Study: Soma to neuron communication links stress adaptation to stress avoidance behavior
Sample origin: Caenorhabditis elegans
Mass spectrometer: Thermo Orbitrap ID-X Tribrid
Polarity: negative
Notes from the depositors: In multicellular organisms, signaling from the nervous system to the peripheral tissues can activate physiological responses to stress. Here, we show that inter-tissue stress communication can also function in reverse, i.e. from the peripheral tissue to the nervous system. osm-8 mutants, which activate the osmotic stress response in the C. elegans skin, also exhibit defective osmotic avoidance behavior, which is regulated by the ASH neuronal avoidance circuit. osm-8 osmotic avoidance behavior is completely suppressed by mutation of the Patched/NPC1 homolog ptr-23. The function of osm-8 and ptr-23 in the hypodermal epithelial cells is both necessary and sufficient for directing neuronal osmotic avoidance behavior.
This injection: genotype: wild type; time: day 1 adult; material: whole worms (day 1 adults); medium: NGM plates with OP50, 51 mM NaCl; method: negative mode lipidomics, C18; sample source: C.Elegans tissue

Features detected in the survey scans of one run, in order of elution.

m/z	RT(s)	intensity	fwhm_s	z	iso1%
391.2884	1216	7.3e4	109	-	-
969.7751	1216	7.3e4	8	1	79
1036.8297	1216	5.2e4	12	1	87
987.8220	1218	5.6e4	14	1	57
399.3296	1218	5.0e4	96	-	-
907.7374	1219	8.1e4	8	-	-
1007.8228	1219	6.5e4	17	-	-
283.2747	1219	4.8e4	51	-	-
535.5456	1219	4.4e4	21	-	-
982.8179	1221	1.3e5	11	-	-
258.0230	1221	6.0e4	49	-	-
1008.8344	1222	1.5e5	8	1	75
950.7075	1222	7.0e4	6	1	67
975.8216	1224	1.0e5	6	1	81
955.7799	1224	5.3e4	8	-	-
1020.8334	1224	4.9e4	27	1	82
263.9496	1225	1.0e5	66	-	-
1024.8290	1225	4.9e4	12	1	85
964.7232	1227	7.3e4	7	-	-
353.1965	1227	6.3e4	50	-	-
463.3278	1228	1.1e5	134	-	-
766.7284	1230	4.7e4	12	-	-
1008.8349	1233	1.2e5	7	1	66
283.2561	1234	6.1e4	13	-	-
909.5061	1235	1.2e5	4	-	-
949.7487	1236	1.3e5	6	1	57
952.7236	1236	7.2e4	6	1	46
1010.8478	1236	5.8e4	8	1	72
975.7647	1240	4.6e4	4	1	66
932.8280	1241	1.2e5	4	1	58
963.7644	1241	7.4e4	6	1	81
263.9398	1241	6.3e4	41	-	-
937.7484	1243	5.0e4	4	-	-
925.7492	1243	4.4e4	7	1	68
938.7748	1244	1.2e5	9	-	-
951.7643	1246	6.6e4	6	1	72
937.7712	1247	1.6e5	9	-	-
913.7490	1250	4.6e4	6	1	70
916.8328	1251	6.7e4	4	1	63
977.7802	1252	9.4e4	3	1	74
927.7648	1253	7.8e4	4	1	68
960.8587	1254	4.4e4	4	1	52
953.7799	1256	6.6e4	4	1	57
941.7804	1257	5.2e4	3	-	-
889.7487	1257	4.4e4	4	1	75
901.7490	1258	7.2e4	4	1	61
255.2362	1259	4.6e4	7	-	-
965.8019	1260	1.8e5	8	1	72
915.7645	1262	9.9e4	4	1	62
941.7800	1263	5.0e4	4	1	64
962.5942	1264	2.6e5	3	1	53
929.7804	1265	1.1e5	4	1	69
955.7954	1265	5.0e4	5	1	70
917.7803	1268	6.7e4	4	1	70
993.8327	1271	1.8e5	7	1	66
943.7957	1273	1.5e5	4	1	63
990.6261	1275	1.4e5	3	1	63
957.8115	1275	1.2e5	4	1	66
931.7959	1277	5.9e4	4	1	69
945.8111	1279	7.6e4	4	1	58
1021.8638	1281	1.2e5	7	1	63
971.8268	1283	1.2e5	5	1	70
1018.6568	1285	1.0e5	3	1	50
959.8269	1286	6.0e4	4	1	64
341.1454	1286	4.8e4	111	-	-
285.9997	1291	3.2e5	243	-	-
310.2022	1291	2.1e5	51	1	21
368.2414	1291	5.1e4	5	-	-
289.9981	1292	1.4e5	186	-	-
286.0360	1292	6.6e4	47	-	-
293.1756	1292	3.6e5	288	-	-
350.0095	1292	1.6e5	33	-	-
283.2558	1292	5.0e4	13	-	-
289.9925	1293	1.7e5	246	-	-
305.9867	1293	6.9e4	29	-	-
1046.6882	1294	7.8e4	3	1	51
512.2443	1294	4.4e4	16	-	-
294.1789	1295	7.7e4	84	-	-
288.9979	1295	3.1e5	216	-	-
287.9835	1295	4.5e4	9	-	-
289.0304	1296	1.0e5	47	1	32
474.9638	1296	5.1e4	94	-	-
990.8329	1297	5.1e4	6	1	57
265.9467	1299	8.1e4	68	-	-
283.2540	1300	5.4e4	13	-	-
353.1963	1300	5.2e4	66	-	-
263.9496	1300	2.1e5	73	-	-
301.9734	1301	4.8e4	22	-	-
432.9532	1303	8.4e4	121	-	-
1222.0426	1303	7.1e4	7	1	102
1004.8485	1303	4.9e4	6	1	75
311.1862	1305	1.2e5	99	-	-
287.9844	1306	4.6e4	14	-	-
270.2518	1306	5.3e4	151	-	-
1018.8640	1306	6.5e4	4	1	75
311.2954	1309	9.1e4	204	-	-
283.2559	1309	6.4e4	13	-	-
341.9656	1310	1.1e5	102	-	-
1307.1384	1310	6.2e4	4	1	106
1304.1662	1311	1.1e5	5	1	116
